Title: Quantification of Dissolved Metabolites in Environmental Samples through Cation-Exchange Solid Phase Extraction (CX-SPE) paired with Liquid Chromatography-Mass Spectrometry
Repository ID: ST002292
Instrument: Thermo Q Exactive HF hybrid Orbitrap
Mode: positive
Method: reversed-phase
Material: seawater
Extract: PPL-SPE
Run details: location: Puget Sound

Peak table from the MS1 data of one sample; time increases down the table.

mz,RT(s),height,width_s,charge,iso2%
204.957,38,4.5e5,1,-,-
313.814,39,5.0e5,1,-,-
278.893,39,3.9e5,2,-,-
406.766,39,3.9e5,1,-,-
310.862,39,3.7e5,1,-,-
216.940,39,3.3e5,2,-,-
194.928,39,3.0e5,1,-,-
200.877,39,5.0e5,2,-,-
428.760,39,5.0e5,2,-,-
178.865,39,4.5e5,2,-,-
338.778,39,4.3e5,1,-,-
376.751,39,3.7e5,2,-,-
328.820,39,3.6e5,2,-,-
268.864,39,3.6e5,1,-,-
238.821,39,3.4e5,2,-,-
177.946,39,3.3e5,2,-,-
285.882,39,3.2e5,1,-,-
368.804,39,3.2e5,1,-,-
227.923,39,3.2e5,1,-,-
426.763,39,3.0e5,1,-,-
202.959,39,2.6e5,1,-,-
185.942,39,2.4e5,1,-,-
364.767,39,4.7e5,2,-,-
534.648,39,4.7e5,2,-,-
464.664,39,4.7e5,2,-,-
318.792,39,4.5e5,2,-,-
422.725,39,4.5e5,2,-,-
596.601,39,4.4e5,2,-,-
538.643,39,4.1e5,2,-,-
474.693,39,4.0e5,2,-,-
170.962,39,3.9e5,2,-,-
592.607,39,3.8e5,2,-,-
486.718,39,3.7e5,2,-,-
652.563,39,3.7e5,1,-,-
289.833,39,3.5e5,2,-,-
326.823,39,3.3e5,3,-,-
654.560,39,3.2e5,2,-,-
306.808,39,2.8e5,1,-,-
252.837,39,2.7e5,2,-,-
293.827,39,2.5e5,2,-,-
